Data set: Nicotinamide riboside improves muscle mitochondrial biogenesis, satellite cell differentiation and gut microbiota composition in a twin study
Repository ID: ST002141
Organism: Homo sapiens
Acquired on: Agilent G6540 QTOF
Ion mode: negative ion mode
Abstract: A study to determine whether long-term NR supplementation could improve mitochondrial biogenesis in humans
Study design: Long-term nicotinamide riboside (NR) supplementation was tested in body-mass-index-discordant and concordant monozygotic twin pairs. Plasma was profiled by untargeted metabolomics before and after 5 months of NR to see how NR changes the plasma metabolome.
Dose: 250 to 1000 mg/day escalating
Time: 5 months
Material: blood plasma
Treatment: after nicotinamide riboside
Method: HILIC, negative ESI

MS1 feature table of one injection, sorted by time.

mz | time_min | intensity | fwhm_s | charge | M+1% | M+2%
463.000 | 7.24 | 1.0e3 | 3 | - | - | -
262.994 | 7.24 | 9.5e2 | 8 | - | - | -
504.996 | 7.24 | 9.4e2 | 7 | - | - | -
667.000 | 7.24 | 8.3e2 | 22 | - | - | -
464.995 | 7.24 | 8.2e2 | 7 | - | - | -
632.997 | 7.25 | 9.6e2 | 28 | - | - | -
294.985 | 7.26 | 1.1e3 | 10 | - | - | -
226.994 | 7.26 | 9.8e2 | 12 | - | - | -
433.003 | 7.26 | 8.2e2 | 5 | - | - | -
326.991 | 7.27 | 1.2e3 | 37 | - | - | -
474.997 | 7.27 | 8.3e2 | 9 | - | - | -
324.991 | 7.28 | 1.1e3 | 9 | - | - | -
418.992 | 7.28 | 9.5e2 | 10 | - | - | -
454.996 | 7.28 | 8.3e2 | 15 | - | - | -
647.000 | 7.28 | 8.3e2 | 8 | - | - | -
480.989 | 7.28 | 8.2e2 | 8 | - | - | -
401.001 | 7.29 | 9.1e2 | 20 | - | - | -
344.992 | 7.30 | 9.7e2 | 21 | - | - | -
350.995 | 7.30 | 9.1e2 | 8 | - | - | -
566.996 | 7.30 | 9.1e2 | 18 | - | - | -
588.999 | 7.30 | 8.7e2 | 17 | - | - | -
626.997 | 7.30 | 8.6e2 | 5 | - | - | -
324.994 | 7.31 | 1.1e3 | 17 | - | - | -
306.999 | 7.31 | 9.6e2 | 15 | - | - | -
473.005 | 7.31 | 9.3e2 | 7 | - | - | -
398.996 | 7.32 | 9.5e2 | 18 | - | - | -
382.998 | 7.32 | 8.9e2 | 17 | - | - | -
520.997 | 7.33 | 1.0e3 | 17 | - | - | -
584.997 | 7.33 | 8.9e2 | 33 | - | - | -
565.002 | 7.33 | 8.7e2 | 18 | - | - | -
470.991 | 7.33 | 8.2e2 | 10 | - | - | -
418.998 | 7.34 | 1.1e3 | 13 | - | - | -
551.001 | 7.34 | 9.2e2 | 12 | - | - | -
272.996 | 7.34 | 8.4e2 | 9 | - | - | -
446.996 | 7.35 | 8.8e2 | 7 | - | - | -
530.997 | 7.35 | 8.6e2 | 42 | - | - | -
392.984 | 7.35 | 8.5e2 | 10 | - | - | -
390.995 | 7.35 | 8.4e2 | 14 | - | - | -
762.996 | 7.36 | 8.4e2 | 22 | - | - | -
596.997 | 7.37 | 9.4e2 | 22 | - | - | -
524.997 | 7.37 | 9.1e2 | 21 | - | - | -
619.002 | 7.37 | 8.4e2 | 9 | - | - | -
356.993 | 7.38 | 1.1e3 | 4 | - | - | -
334.992 | 7.38 | 9.3e2 | 11 | - | - | -
354.994 | 7.38 | 8.6e2 | 13 | - | - | -
492.998 | 7.38 | 8.2e2 | 23 | - | - | -
483.008 | 7.42 | 8.6e2 | 4 | - | - | -
478.995 | 7.44 | 1.0e3 | 7 | - | - | -
338.990 | 7.44 | 9.5e2 | 6 | - | - | -
484.995 | 7.44 | 9.4e2 | 15 | - | - | -
581.011 | 7.44 | 9.1e2 | 7 | - | - | -
400.993 | 7.44 | 9.0e2 | 14 | - | - | -
473.001 | 7.44 | 8.8e2 | 5 | - | - | -
631.002 | 7.45 | 8.2e2 | 25 | - | - | -
384.995 | 7.46 | 1.1e3 | 13 | - | - | -
458.993 | 7.46 | 1.0e3 | 64 | - | - | -
713.008 | 7.46 | 9.7e2 | 20 | - | - | -
683.000 | 7.46 | 9.1e2 | 10 | - | - | -
268.989 | 7.46 | 9.1e2 | 6 | - | - | -
230.988 | 7.46 | 8.7e2 | 20 | - | - | -
350.991 | 7.47 | 1.1e3 | 9 | - | - | -
554.998 | 7.47 | 9.4e2 | 36 | - | - | -
590.994 | 7.47 | 8.8e2 | 20 | - | - | -
549.002 | 7.47 | 8.2e2 | 16 | - | - | -
1033.982 | 7.48 | 9.7e2 | 8 | - | - | -
450.994 | 7.48 | 9.2e2 | 20 | - | - | -
498.998 | 7.49 | 9.6e2 | 18 | - | - | -
578.991 | 7.49 | 8.2e2 | 7 | - | - | -
374.991 | 7.50 | 1.3e3 | 10 | - | - | -
294.984 | 7.50 | 1.1e3 | 6 | - | - | -
354.995 | 7.51 | 1.1e3 | 9 | - | - | -
496.996 | 7.51 | 9.5e2 | 10 | - | - | -
276.993 | 7.52 | 1.2e3 | 14 | - | - | -
418.991 | 7.52 | 1.0e3 | 12 | - | - | -
356.991 | 7.52 | 1.0e3 | 7 | - | - | -
544.994 | 7.52 | 8.8e2 | 13 | - | - | -
308.995 | 7.52 | 8.3e2 | 4 | - | - | -
709.002 | 7.52 | 8.2e2 | 6 | - | - | -
456.996 | 7.53 | 8.8e2 | 17 | - | - | -
294.989 | 7.53 | 8.7e2 | 7 | - | - | -
482.994 | 7.53 | 8.3e2 | 17 | - | - | -
452.994 | 7.54 | 9.2e2 | 40 | - | - | -
318.983 | 7.57 | 1.0e3 | 8 | - | - | -
268.986 | 7.59 | 1.0e3 | 16 | - | - | -
498.998 | 7.60 | 8.9e2 | 21 | - | - | -
567.000 | 7.61 | 8.7e2 | 20 | - | - | -
487.001 | 7.62 | 8.6e2 | 4 | - | - | -
424.990 | 7.62 | 8.5e2 | 6 | - | - | -
304.992 | 7.63 | 8.4e2 | 2 | - | - | -
506.993 | 7.63 | 8.4e2 | 11 | - | - | -
458.992 | 7.63 | 8.3e2 | 6 | - | - | -
340.997 | 7.64 | 9.4e2 | 17 | - | - | -
250.995 | 7.64 | 8.5e2 | 8 | - | - | -
600.993 | 7.64 | 8.3e2 | 5 | - | - | -
296.998 | 7.65 | 1.1e3 | 15 | - | - | -
562.999 | 7.65 | 9.2e2 | 10 | - | - | -
704.995 | 7.65 | 8.9e2 | 20 | - | - | -
697.006 | 7.66 | 1.0e3 | 12 | - | - | -
717.000 | 7.66 | 9.4e2 | 15 | - | - | -
370.996 | 7.67 | 9.1e2 | 7 | - | - | -
